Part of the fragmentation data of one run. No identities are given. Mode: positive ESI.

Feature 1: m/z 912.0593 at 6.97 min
strong (>30%): 303.226 177.109 133.084 89.058
medium (5-30%): 419.220 375.195 327.197 323.253 309.274 304.231 221.134 155.069 131.069 87.042

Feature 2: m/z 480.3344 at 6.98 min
strong (>30%): 480.335 184.070 124.998 104.105
medium (5-30%): 240.095 185.074 181.023 166.060 86.095
weak (<5%): 241.098 182.027 105.108 98.983 87.097

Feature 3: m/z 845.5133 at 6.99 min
strong (>30%): 303.227 177.110 133.084 89.058
medium (5-30%): 845.504 481.254 323.252 309.274 307.259 304.231 287.143 221.136 175.093 161.128

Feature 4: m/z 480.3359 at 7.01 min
strong (>30%): 480.336 240.096 184.070 181.022 124.998 104.105
medium (5-30%): 185.075 105.108 86.094
weak (<5%): 241.101 182.026 166.059 71.073

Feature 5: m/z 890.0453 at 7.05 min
strong (>30%): 303.227 177.109 133.084 89.059
medium (5-30%): 525.279 323.253 309.274 307.258 304.231 243.120 221.137 175.094 161.129 87.042

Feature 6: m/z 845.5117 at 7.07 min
strong (>30%): 309.275 303.227 177.110 133.084 89.058
medium (5-30%): 845.505 841.971 569.305 323.250 307.256 304.231 283.169 155.069 87.044

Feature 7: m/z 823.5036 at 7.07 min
strong (>30%): 309.274 303.227 177.110 133.084 89.058
medium (5-30%): 819.955 331.170 323.251 304.232 287.143 221.135 175.093 155.070 87.044

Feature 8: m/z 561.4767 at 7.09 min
strong (>30%): 561.477
medium (5-30%): 544.470 543.468 433.396 419.382 321.275 307.258 293.244 109.100
weak (<5%): 463.376 449.355 435.339 405.366 95.084

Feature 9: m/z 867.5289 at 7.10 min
strong (>30%): 309.275 303.228 177.109 133.084 89.058
medium (5-30%): 525.277 323.253 304.233 287.145 221.136 175.095 155.068 131.068 87.043

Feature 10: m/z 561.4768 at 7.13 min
strong (>30%): 561.478
medium (5-30%): 543.465 463.371 449.353 419.380 405.368 391.348 307.259 293.246 133.084 123.116 109.099 95.083 89.055

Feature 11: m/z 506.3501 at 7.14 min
strong (>30%): 506.351 184.071 124.998 104.105
medium (5-30%): 240.097 181.024 166.060 105.109 86.095
weak (<5%): 503.264 185.074

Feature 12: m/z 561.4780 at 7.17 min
strong (>30%): 561.480
medium (5-30%): 544.473 543.469 463.371 449.357 433.399 419.383 405.368 321.274 307.259 293.245 109.100 95.084
weak (<5%): 81.069

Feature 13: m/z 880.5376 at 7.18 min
strong (>30%): 257.223 177.111 133.085 89.058
medium (5-30%): 329.245 323.255 310.280 309.275 307.261 258.229 221.136 175.096 161.131 87.043

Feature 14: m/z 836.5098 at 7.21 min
strong (>30%): 309.276 257.225 177.110 133.084 89.059
medium (5-30%): 331.169 329.245 323.255 281.246 258.226 161.131 155.070 131.067 87.043

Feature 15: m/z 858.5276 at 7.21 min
strong (>30%): 309.275 257.223 177.110 133.084 89.058
medium (5-30%): 569.307 481.257 329.244 283.172 258.228 229.192 161.131 155.068 87.043

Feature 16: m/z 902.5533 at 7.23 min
strong (>30%): 309.276 257.224 177.110 133.084 89.058
medium (5-30%): 525.282 481.254 329.244 323.255 239.146 221.137 161.131 131.069 87.042

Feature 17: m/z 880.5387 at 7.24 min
strong (>30%): 309.276 257.225 177.111 133.085 89.059
medium (5-30%): 329.244 323.255 281.245 258.227 221.135 175.095 161.131 155.069 87.043

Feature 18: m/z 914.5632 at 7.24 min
strong (>30%): 309.276 177.110 133.084 89.059
medium (5-30%): 569.306 525.279 481.253 371.221 323.255 310.279 305.244 221.137 131.069 87.043

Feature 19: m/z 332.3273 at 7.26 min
strong (>30%): 332.328 240.267 91.053
medium (5-30%): 241.268
weak (<5%): 92.057

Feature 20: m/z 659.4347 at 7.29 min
strong (>30%): 309.275 177.110 133.084 89.058
medium (5-30%): 657.351 525.282 481.256 437.229 310.278 305.241 257.224 161.130 155.070 87.043

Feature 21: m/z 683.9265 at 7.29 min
strong (>30%): 309.275 177.111 133.084 89.058
medium (5-30%): 569.304 525.280 481.254 437.230 393.203 310.282 305.245 257.223 175.094 161.131

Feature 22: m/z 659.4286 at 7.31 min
strong (>30%): 309.275 177.110 133.085 89.058
medium (5-30%): 657.361 569.305 525.279 481.249 437.233 305.246 155.068 111.044 109.101 87.043

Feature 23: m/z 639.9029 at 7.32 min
strong (>30%): 309.276 177.110 133.085 89.058
medium (5-30%): 525.280 481.253 437.228 393.204 310.277 305.243 281.243 257.225 155.070 87.044

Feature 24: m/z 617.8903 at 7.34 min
strong (>30%): 539.998 319.221 309.275 133.085 89.059
medium (5-30%): 481.254 437.229 393.205 320.223 310.279 303.226 257.222 177.112 87.040

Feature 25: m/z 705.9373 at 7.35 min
strong (>30%): 309.275 184.071 177.110 133.084 89.059
medium (5-30%): 569.307 525.276 481.255 305.247 303.230 281.243 257.224 155.069 87.043

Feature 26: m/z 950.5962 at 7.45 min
strong (>30%): 303.229 133.085
medium (5-30%): 950.591 481.256 323.255 310.283 309.276 307.262 304.233 221.138 177.111 155.070 89.059 87.043

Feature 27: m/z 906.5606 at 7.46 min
strong (>30%): 303.230 133.085
medium (5-30%): 906.563 525.279 323.256 309.275 305.247 304.234 257.224 177.111 155.070 131.068 111.043 89.059

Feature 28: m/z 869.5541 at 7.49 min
strong (>30%): 867.492 309.277 307.261 177.111 133.085 89.058
medium (5-30%): 569.309 525.282 481.256 349.181 305.244 303.231 221.136 87.043

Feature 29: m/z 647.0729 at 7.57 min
strong (>30%): 309.277 177.111 133.085 89.059
medium (5-30%): 569.303 525.284 481.259 437.231 393.210 310.280 307.260 303.231 155.070 95.084

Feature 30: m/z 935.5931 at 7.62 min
strong (>30%): 309.277 307.262 177.112 133.085 89.059
medium (5-30%): 933.560 525.283 481.260 323.257 310.281 308.266 221.138 131.069 87.044

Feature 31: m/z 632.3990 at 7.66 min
strong (>30%): 309.279 133.086 89.059
medium (5-30%): 613.340 569.309 526.284 525.288 481.259 437.230 310.281 307.259 257.224 177.112 87.045

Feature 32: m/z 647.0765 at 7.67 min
strong (>30%): 309.279 177.113 133.085 89.060
medium (5-30%): 645.416 613.339 569.308 525.286 481.257 437.232 393.207 310.283 307.264 184.074

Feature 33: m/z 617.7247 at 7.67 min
strong (>30%): 309.278 133.085 89.060
medium (5-30%): 613.337 569.313 540.002 525.284 481.261 349.180 310.279 307.265 305.157 177.112 87.043

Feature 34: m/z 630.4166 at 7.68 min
strong (>30%): 309.278 133.086 89.059
medium (5-30%): 569.309 525.289 481.259 310.284 307.264 257.227 177.111 149.132 123.116 95.084 87.044

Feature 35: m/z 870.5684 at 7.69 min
strong (>30%): 309.278 307.263 177.112 133.086 89.059
medium (5-30%): 613.338 569.310 525.283 481.261 437.233 310.282 308.265 283.174 87.043

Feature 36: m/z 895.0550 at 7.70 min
strong (>30%): 309.278 307.263 177.112 133.086 89.060
medium (5-30%): 569.309 525.285 481.258 323.258 310.282 221.138 175.096 131.070 87.044

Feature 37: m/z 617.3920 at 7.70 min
strong (>30%): 321.240 310.280 309.278 133.086 89.059
medium (5-30%): 614.432 569.312 539.999 525.283 481.258 437.234 307.262 177.111 87.042

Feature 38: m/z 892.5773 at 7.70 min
strong (>30%): 309.278 307.262 177.111 133.086 89.060
medium (5-30%): 569.312 525.285 481.260 323.259 310.282 308.268 221.137 155.070 87.044

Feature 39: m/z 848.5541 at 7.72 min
strong (>30%): 309.279 177.112 133.086 89.060
medium (5-30%): 569.314 525.287 481.262 437.234 331.174 310.281 308.266 307.262 131.070 87.044

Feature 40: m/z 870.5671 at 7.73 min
strong (>30%): 309.279 307.263 177.112 133.086 89.060
medium (5-30%): 867.511 613.338 569.312 525.284 481.259 323.256 310.282 131.070 87.044

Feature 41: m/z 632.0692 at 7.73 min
strong (>30%): 309.278 257.227 133.086 89.060
medium (5-30%): 569.310 525.289 481.262 437.233 393.209 310.281 307.261 283.263 177.112 161.131

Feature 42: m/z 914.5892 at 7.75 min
strong (>30%): 309.279 177.112 133.086 89.059
medium (5-30%): 613.333 569.311 525.286 481.259 437.235 323.259 310.281 307.263 221.138 87.044

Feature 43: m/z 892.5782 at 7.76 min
strong (>30%): 309.279 177.112 133.086 89.059
medium (5-30%): 569.311 525.285 481.260 329.247 323.258 310.282 307.262 257.227 221.138 87.043

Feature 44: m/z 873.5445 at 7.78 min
strong (>30%): 309.278 177.112 133.086
medium (5-30%): 613.336 569.313 525.285 481.259 310.281 307.263 243.122 221.138 175.097 89.059 87.044

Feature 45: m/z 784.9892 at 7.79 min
strong (>30%): 309.279 184.073
medium (5-30%): 310.282 307.264 185.076 177.112 133.086 89.059 87.044
weak (<5%): 525.284 437.229 221.140 199.096 155.071

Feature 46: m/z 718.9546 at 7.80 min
strong (>30%): 577.517 309.278 133.086 89.060
medium (5-30%): 717.412 578.519 525.288 481.258 437.233 310.284 184.074 177.112 155.071 87.044

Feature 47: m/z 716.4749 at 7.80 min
strong (>30%): 577.519 309.279 133.086
medium (5-30%): 578.522 569.316 525.286 481.260 310.283 265.253 184.073 177.112 155.071 111.044 89.059

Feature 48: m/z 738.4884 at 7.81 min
strong (>30%): 309.279 133.086
medium (5-30%): 569.311 525.286 481.259 437.234 349.182 310.281 307.262 199.097 184.072 177.112 89.060 87.043

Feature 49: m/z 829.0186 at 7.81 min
strong (>30%): 309.279 133.086
medium (5-30%): 569.316 525.285 481.259 349.184 331.172 310.282 307.264 283.174 177.112 155.070 89.059 87.043

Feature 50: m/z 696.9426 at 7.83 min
strong (>30%): 309.280 133.087
medium (5-30%): 525.288 481.260 437.237 310.283 265.253 243.123 177.112 155.070 111.044 89.060 87.043
weak (<5%): 287.150

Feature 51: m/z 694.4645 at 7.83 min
strong (>30%): 309.279 133.086
medium (5-30%): 569.313 525.287 481.258 437.233 393.208 310.284 265.254 199.097 177.113 155.071 111.044 89.059

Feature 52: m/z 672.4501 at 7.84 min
strong (>30%): 309.279 133.086
medium (5-30%): 569.315 481.261 437.237 393.208 310.283 265.255 243.124 177.114 155.070 111.045 89.060 87.044

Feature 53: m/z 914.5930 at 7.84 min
strong (>30%): 309.280 133.086
medium (5-30%): 569.313 525.287 481.261 375.203 329.248 323.258 310.282 307.264 177.113 131.071 89.060
weak (<5%): 221.140

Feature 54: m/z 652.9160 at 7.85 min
strong (>30%): 309.279 133.086
medium (5-30%): 525.286 481.262 437.235 393.209 310.283 305.158 265.254 177.113 155.070 111.044 89.060 87.044

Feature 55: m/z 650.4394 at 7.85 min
strong (>30%): 309.279 133.086
medium (5-30%): 569.313 525.286 481.262 437.235 393.210 310.283 265.253 177.113 155.072 111.045 89.060
weak (<5%): 95.085

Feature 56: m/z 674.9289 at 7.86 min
strong (>30%): 309.280 133.087
medium (5-30%): 673.391 672.433 671.434 613.340 525.286 481.261 437.234 310.283 265.256 177.112 89.060 87.044

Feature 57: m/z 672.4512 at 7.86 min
strong (>30%): 309.279 133.086
medium (5-30%): 569.310 525.283 481.259 437.233 393.210 310.283 177.113 155.071 135.118 121.101 89.060 87.044

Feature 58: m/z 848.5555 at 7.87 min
strong (>30%): 309.279 133.086
medium (5-30%): 848.564 569.316 525.287 481.260 437.235 330.251 329.247 310.282 258.231 257.226 177.113 89.060

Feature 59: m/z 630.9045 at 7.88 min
strong (>30%): 309.279 133.086
medium (5-30%): 628.411 627.405 481.261 437.236 393.210 310.283 265.252 177.113 155.071 111.044 89.059 87.044

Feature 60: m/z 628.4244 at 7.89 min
strong (>30%): 309.279
medium (5-30%): 525.287 481.257 393.208 349.182 310.284 265.254 261.133 177.113 155.070 133.086 121.101 111.044 89.059

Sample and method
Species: Leptospira
Mass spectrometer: maXis
Extract: 2.5 mL culture volume extracted
Medium: EMJH
Method: C18 RP-UHPLC, maXis Impact, positive mode
